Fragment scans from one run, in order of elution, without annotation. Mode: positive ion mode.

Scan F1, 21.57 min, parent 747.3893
184.0550(100)
560.3646(13)
645.0308(16)
648.6415(16)
649.8947(23)
659.6444(16)
662.4396(36)
663.6095(19)
716.7096(13)
718.7720(57)
720.2671(14)
730.9277(13)
737.4413(13)
738.8716(13)

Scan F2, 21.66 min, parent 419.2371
121.1037(28)
326.2090(12)
338.9517(19)
359.0454(23)
363.1493(56)
370.8514(10)
376.1015(21)
378.1171(10)
391.4225(33)
401.3016(100)
402.2103(16)
404.3900(19)
414.0864(16)

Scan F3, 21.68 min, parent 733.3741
124.9995(4)
133.0863(2)
135.0803(9)
143.1062(4)
184.0729(100)
185.0768(5)
191.1425(7)
257.1752(2)
469.0972(2)
525.1599(2)
547.1210(3)
645.2410(2)
663.2591(2)
718.2599(4)

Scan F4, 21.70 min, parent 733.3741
184.0765(69)
464.2738(13)
590.4429(11)
649.0004(12)
649.7881(11)
656.0331(27)
674.1328(31)
675.2213(24)
691.7853(23)
698.2551(22)
702.1979(13)
716.2012(100)
717.5353(84)
725.6069(18)

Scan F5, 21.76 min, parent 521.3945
101.8623(50)
117.0703(83)
264.9989(100)
338.1181(59)
347.2901(52)
370.8477(51)
469.1059(79)
484.6692(58)
503.3870(68)

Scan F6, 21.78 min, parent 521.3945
283.1902(9)
293.0441(9)
401.0529(9)
415.4402(8)
436.0852(8)
447.3166(8)
460.7574(7)
461.4841(24)
463.1866(9)
477.3170(8)
485.2580(8)
503.3491(100)
504.4106(54)
512.9914(11)

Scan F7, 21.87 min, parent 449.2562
147.0443(6)
243.0124(41)
337.2541(4)
342.0727(6)
389.2784(27)
391.3656(12)
393.1165(100)
403.1246(12)
406.2417(5)
413.3020(16)
417.1918(8)
420.4628(8)
431.2648(67)
432.1542(11)

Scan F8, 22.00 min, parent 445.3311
149.0369(13)
222.1810(10)
289.1582(11)
307.2273(60)
341.0441(16)
385.3037(30)
386.2724(10)
399.2816(12)
409.4128(13)
422.4945(11)
427.2774(100)
428.4346(16)
429.1433(23)
436.8901(23)

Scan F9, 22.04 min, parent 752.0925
143.0520(1)
171.0068(10)
653.6058(4)
692.7494(1)
693.6361(1)
695.4050(1)
716.8541(2)
733.5192(4)
735.0074(100)
735.6832(5)

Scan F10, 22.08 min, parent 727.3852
489.3654(3)
628.5694(5)
665.4604(5)
666.7588(4)
667.7277(10)
669.4037(100)
670.7622(4)
683.2164(6)
691.3472(5)
700.2666(5)
708.7335(14)
709.4659(28)
710.5845(10)
718.2584(9)

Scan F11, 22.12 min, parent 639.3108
337.0233(3)
338.0269(3)
339.0290(2)
393.0861(5)
394.0892(7)
395.0909(8)
470.1179(2)
471.1234(3)
525.1800(2)
526.1829(15)
527.1859(33)
582.2455(20)
583.2483(100)
639.3118(15)

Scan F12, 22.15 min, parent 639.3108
380.3806(1)
383.1679(2)
526.2271(1)
527.1828(3)
581.2734(2)
582.2465(23)
583.2212(100)
583.9663(3)
620.8311(1)
621.6233(2)

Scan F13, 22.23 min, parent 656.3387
400.2666(24)
468.3827(31)
484.4242(18)
542.2131(29)
554.5679(17)
557.0888(19)
571.1890(17)
596.3934(75)
597.9031(27)
600.3275(25)
612.1854(25)
637.6663(29)
638.4294(100)
639.4519(80)

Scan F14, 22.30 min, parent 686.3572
265.1631(2)
299.3275(3)
341.0848(3)
343.2614(5)
355.1349(4)
357.0722(4)
429.1237(8)
430.1578(10)
431.0981(22)
459.3332(4)
546.4565(6)
626.3257(3)
668.6279(12)
669.5347(100)

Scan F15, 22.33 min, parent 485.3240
227.1160(2)
228.1287(1)
329.2280(1)
345.2115(1)
425.2625(3)
427.2238(1)
442.6738(1)
443.8445(1)
457.1616(1)
467.3354(8)
468.4198(2)
469.2922(1)
476.0495(1)
485.3178(100)

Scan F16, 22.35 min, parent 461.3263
155.1323(16)
223.1227(8)
331.2267(8)
341.3763(10)
349.1539(8)
400.6761(8)
403.1168(21)
415.3397(10)
419.3923(8)
425.2520(11)
426.4427(11)
443.3555(100)
444.2925(12)
452.2264(9)

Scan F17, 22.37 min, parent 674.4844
483.4905(4)
542.3936(4)
600.6057(5)
611.3298(4)
614.1177(3)
615.5457(6)
618.3287(4)
619.2827(4)
629.2134(4)
651.4611(3)
656.3898(33)
657.4583(19)
665.5070(5)
674.4897(100)

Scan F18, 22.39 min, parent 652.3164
340.1771(16)
375.9746(12)
469.4676(18)
478.8601(13)
505.3979(16)
538.3241(15)
567.7047(13)
591.8956(45)
594.5641(14)
596.2862(23)
606.4304(15)
610.1915(15)
634.3367(100)
635.3250(84)

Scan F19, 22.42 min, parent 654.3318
283.2608(15)
308.2798(8)
385.0452(17)
397.2051(11)
469.7787(9)
510.3731(9)
541.5459(13)
565.5342(12)
567.9711(9)
569.2037(14)
592.1035(12)
626.8827(16)
636.3825(54)
637.4055(100)

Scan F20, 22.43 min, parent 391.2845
89.1165(5)
113.1502(22)
133.0694(4)
149.0227(75)
166.9167(18)
177.1385(6)
195.1231(22)
250.9824(92)
260.9972(39)
279.0820(100)
285.2769(7)
331.2982(7)
347.2047(7)
373.2643(50)

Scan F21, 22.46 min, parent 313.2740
123.1000(9)
125.1414(4)
129.1369(2)
151.1459(5)
183.1846(3)
201.2258(2)
205.1135(6)
221.2502(2)
239.1903(43)
257.2119(45)
267.2899(6)
281.2904(6)
295.2982(14)
313.2779(100)

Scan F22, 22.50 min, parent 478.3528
106.8573(78)
109.1011(100)
154.9432(71)
158.9272(76)
219.2474(74)
230.2008(65)
256.2225(68)
285.2452(70)
295.2652(72)
318.9046(71)
443.1399(76)
460.3751(83)
461.5235(67)

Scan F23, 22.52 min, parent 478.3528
296.2286(6)
404.3396(6)
405.2061(9)
418.2401(9)
419.3402(7)
420.3011(6)
421.3819(11)
431.3624(7)
433.3404(9)
435.2588(6)
442.4187(11)
443.2725(5)
460.2481(95)
461.3062(100)

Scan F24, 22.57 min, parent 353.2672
123.1350(35)
139.0736(6)
151.0186(14)
167.9542(7)
177.1412(8)
179.1199(10)
219.1063(6)
255.0841(7)
287.3189(8)
307.1842(10)
317.2704(22)
325.2561(8)
335.3061(100)
336.3977(6)

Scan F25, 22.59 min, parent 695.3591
184.0238(52)
360.7741(29)
457.1859(32)
507.1436(38)
593.2024(28)
609.9326(40)
637.3554(62)
660.2891(44)
663.6279(29)
675.7688(29)
676.7790(51)
677.6093(100)
678.7006(27)
688.8263(33)

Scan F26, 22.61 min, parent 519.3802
184.0494(6)
281.0446(7)
387.1351(6)
445.2978(6)
457.4495(6)
459.2846(22)
460.2775(5)
462.0502(9)
463.2482(15)
483.4841(9)
484.4321(16)
501.3424(65)
502.3283(30)
510.9633(100)

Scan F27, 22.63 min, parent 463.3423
157.1427(8)
269.1347(5)
305.1981(18)
343.1604(9)
403.2638(7)
404.2449(5)
405.2795(6)
407.2379(8)
427.4513(6)
433.2953(4)
445.3430(100)
446.2641(34)
447.1268(6)
461.2915(5)

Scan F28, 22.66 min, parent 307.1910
132.8900(6)
141.1594(12)
149.0049(44)
163.0071(7)
167.0506(19)
173.1463(6)
207.0698(11)
223.2138(13)
263.2113(8)
265.2743(10)
275.1941(16)
279.0476(9)
289.2621(100)
290.1134(13)

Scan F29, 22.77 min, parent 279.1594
121.1548(9)
137.0486(12)
149.0890(5)
167.1166(20)
185.1644(10)
220.9734(3)
223.1635(28)
233.1513(4)
236.2243(4)
251.0519(12)
261.2943(100)

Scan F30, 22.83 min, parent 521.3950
208.9906(6)
283.2048(12)
313.0419(13)
327.2253(10)
401.1899(6)
460.4239(15)
461.3052(24)
463.2965(13)
478.3489(10)
485.4861(7)
503.4286(98)
504.4119(45)
512.9752(6)
521.3927(100)

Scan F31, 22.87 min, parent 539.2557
131.0049(3)
141.0344(1)
143.9928(1)
159.0292(39)
174.9495(12)
231.0118(29)
253.0663(17)
287.1034(3)
482.0892(1)
483.1995(100)
506.1479(1)
520.3396(1)
521.3668(5)
522.2960(4)

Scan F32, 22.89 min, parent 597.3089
284.1766(12)
311.3505(10)
341.2277(33)
377.4442(10)
387.2126(14)
437.2761(8)
454.9111(13)
512.0492(11)
520.2023(9)
534.0616(9)
539.4385(8)
561.5568(20)
578.8379(19)
579.5524(100)

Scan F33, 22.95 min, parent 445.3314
139.1157(17)
141.1676(19)
148.9641(12)
287.1819(12)
289.1560(21)
296.2772(8)
307.2006(100)
385.2088(10)
404.2555(8)
409.3562(9)
427.4017(73)
428.4833(21)
429.2108(26)
436.7850(15)

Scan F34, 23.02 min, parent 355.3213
127.1062(8)
155.0171(9)
183.0370(10)
191.1316(8)
239.2635(10)
255.1016(9)
267.1017(100)
267.9772(8)
289.2555(9)
295.2394(37)
309.2590(7)
314.2488(8)
337.1683(50)
338.2366(9)

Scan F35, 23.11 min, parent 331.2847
175.1286(5)
185.2005(4)
221.1483(8)
246.0804(3)
252.8803(4)
255.1125(4)
259.0134(7)
268.1731(3)
273.1091(10)
285.2741(8)
289.2055(3)
311.2273(3)
313.2400(100)
322.2990(4)

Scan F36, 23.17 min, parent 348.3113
107.0489(27)
136.0614(100)
160.9340(24)
215.0337(45)
251.2817(25)
252.9314(24)
273.2821(26)
279.7625(26)
292.8040(25)

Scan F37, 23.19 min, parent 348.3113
108.0583(18)
136.0561(76)
168.1163(28)
240.1601(24)
288.3363(39)
290.0685(72)
292.1915(42)
301.1939(17)
304.0750(79)
305.1006(41)
306.3792(67)
320.0127(22)
328.3569(27)
330.1285(100)

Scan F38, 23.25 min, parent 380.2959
212.1312(2)
268.1518(100)
269.2226(2)
321.2693(2)
322.2546(2)
323.2495(1)
324.2563(66)
344.3524(4)
362.2092(5)
363.2174(5)

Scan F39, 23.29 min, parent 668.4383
283.2127(17)
412.3053(30)
483.4746(21)
516.4146(20)
522.5377(18)
556.4525(19)
607.8046(21)
609.6703(23)
613.2936(35)
637.8102(18)
645.0691(16)
650.2906(100)
651.4263(49)
659.4127(49)

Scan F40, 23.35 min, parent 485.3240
171.1154(31)
227.1343(51)
228.0701(41)
329.1871(70)
330.2840(25)
449.4571(17)
455.1262(17)
466.4090(18)
467.3405(100)
468.3250(38)

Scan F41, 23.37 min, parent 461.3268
303.1209(12)
329.1576(8)
340.2500(16)
348.9088(8)
376.0960(8)
401.0985(30)
405.2999(9)
415.7464(11)
418.3878(8)
425.2780(14)
426.2958(9)
443.3392(100)
444.3517(17)
452.4702(42)

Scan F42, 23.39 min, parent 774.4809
184.0159(100)
463.9585(8)
529.3980(9)
558.2776(8)
568.3328(15)
573.5764(9)
575.3495(11)
662.7217(9)
702.2367(12)
707.4021(10)
716.7546(8)
756.4795(87)
757.5387(43)
766.1224(20)

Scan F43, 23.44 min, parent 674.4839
383.2082(18)
461.5493(13)
483.4470(20)
503.3653(13)
517.9689(19)
570.0550(19)
576.5197(21)
600.6122(14)
601.6057(13)
638.2652(16)
639.5267(13)
647.0209(16)
656.3713(73)
657.5651(100)

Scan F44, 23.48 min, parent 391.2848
113.1114(22)
148.9810(92)
167.0252(21)
195.0856(10)
250.9992(19)
261.0494(29)
279.1315(100)
289.2146(5)
325.3772(5)
331.0623(5)
333.2195(6)
335.3394(5)
373.2145(45)
374.1761(13)

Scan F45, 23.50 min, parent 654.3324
313.2317(18)
380.6524(29)
398.2509(31)
565.6842(18)
569.0596(52)
593.2587(27)
594.2869(26)
596.2656(35)
597.6316(21)
598.4520(29)
610.0580(28)
618.2235(22)
636.4234(90)
637.3516(100)

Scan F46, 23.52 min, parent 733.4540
122.9246(2)
125.0000(6)
135.0805(21)
149.0958(4)
151.0754(11)
159.9994(2)
163.1485(3)
184.0730(100)
185.0764(14)
189.1272(6)
191.1426(33)
359.1640(2)
544.2452(2)
714.8349(2)

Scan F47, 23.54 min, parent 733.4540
183.9642(100)
477.2115(22)
510.5993(17)
548.3605(46)
593.0498(18)
604.3478(97)
645.4795(21)
673.3934(66)
688.9381(18)
698.6943(29)
710.8240(23)
714.8625(96)
715.5536(68)
716.4480(98)

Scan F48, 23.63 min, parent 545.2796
435.1273(100)
443.3542(1)
460.5555(1)
484.9387(3)
485.9435(1)
487.2639(5)
489.3117(4)
499.4712(1)
509.2403(3)
510.3103(1)
526.3246(3)
527.3851(17)
528.2663(2)

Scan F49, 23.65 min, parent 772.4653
183.9969(100)
515.8348(16)
516.4529(12)
649.5684(12)
677.4031(11)
712.5669(16)
713.8357(37)
714.6815(17)
728.6929(18)
740.3788(10)
744.5156(24)
754.3323(40)
755.4514(35)
764.2209(16)

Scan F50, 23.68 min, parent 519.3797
262.8252(8)
311.1481(5)
400.2867(7)
443.2916(5)
445.2293(9)
459.2133(24)
460.4352(5)
461.3013(12)
475.4407(7)
483.3193(11)
484.3786(8)
501.3268(100)
502.3060(19)
510.8062(24)

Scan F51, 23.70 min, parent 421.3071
155.0223(6)
227.0670(6)
277.2459(6)
337.1201(4)
361.1912(6)
363.2709(5)
365.0927(5)
375.3096(6)
377.1439(6)
380.1510(23)
385.3973(10)
389.4619(5)
403.2771(100)
404.2361(23)

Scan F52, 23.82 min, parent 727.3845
415.4162(21)
471.2389(42)
482.7116(11)
539.3846(11)
629.4240(17)
667.5156(64)
668.5569(63)
669.5931(100)
691.4276(27)
698.5818(10)
708.8695(48)
709.5798(53)
718.0632(19)
718.6714(19)

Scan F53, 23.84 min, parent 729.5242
472.0949(25)
473.1714(24)
559.2692(10)
655.3514(11)
669.4564(24)
670.5110(14)
671.5529(100)
673.2358(23)
684.4218(12)
693.4668(26)
694.4003(18)
711.4374(83)
712.4309(18)
723.2283(16)

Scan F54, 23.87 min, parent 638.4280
301.2783(3)
311.3803(3)
380.3704(13)
383.2015(5)
509.3542(2)
551.2685(3)
579.1981(6)
581.3550(4)
582.3486(18)
583.2991(100)
584.0550(3)
603.3637(4)
621.4617(17)
622.7142(7)

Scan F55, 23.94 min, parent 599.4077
133.0853(2)
161.0872(1)
163.1112(2)
219.1739(83)
220.1773(100)
221.1802(35)
313.2730(2)
326.1600(5)
343.1487(2)
344.1505(3)
371.7737(1)
425.3249(8)
452.3369(7)
477.2356(1)

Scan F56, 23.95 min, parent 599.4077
204.1810(3)
219.1100(77)
220.1187(100)
221.1332(42)
326.1398(5)
425.4031(5)
452.3135(4)
525.4016(6)
526.2615(9)
563.4772(2)
564.5592(2)
580.6019(2)
582.1567(62)
591.0110(4)

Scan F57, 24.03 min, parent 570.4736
215.0481(44)
260.2161(3)
311.2814(100)
312.2841(1)
325.2681(1)
356.4215(4)
395.3082(2)
483.2380(1)
510.3231(1)
514.1537(3)
527.4687(1)
552.3490(6)
553.4321(4)
561.3805(2)

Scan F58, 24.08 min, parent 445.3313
287.1927(11)
301.0678(12)
307.2150(36)
341.1308(19)
371.1661(15)
385.2770(21)
387.3745(20)
389.2386(14)
399.4214(19)
401.3321(17)
417.3601(15)
427.3788(100)
428.4360(31)
429.2167(56)

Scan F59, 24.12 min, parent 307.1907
121.0730(14)
148.9854(61)
167.0813(57)
179.2160(44)
203.0364(17)
205.1949(59)
233.2513(66)
243.2293(42)
249.1720(23)
251.0222(26)
265.2683(19)
279.2451(18)
289.3520(100)
292.2031(23)

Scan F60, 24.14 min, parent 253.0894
123.0237(5)
141.0411(6)
147.0115(5)
165.1638(7)
168.9495(5)
174.9146(5)
193.0243(24)
194.9427(21)
197.2040(13)
207.1077(5)
211.0116(33)
217.1834(24)
225.0529(19)
235.1126(100)

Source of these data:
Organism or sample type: Homo sapiens
MS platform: LTQ Orbitrap Velos
Extract: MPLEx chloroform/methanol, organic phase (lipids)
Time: 0 h
Method: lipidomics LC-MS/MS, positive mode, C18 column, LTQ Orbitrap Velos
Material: cultured lung cells, lipid extract
Strain: Calu-3
Treatment: pandemic H1N1 influenza virus (Cal04)
Study: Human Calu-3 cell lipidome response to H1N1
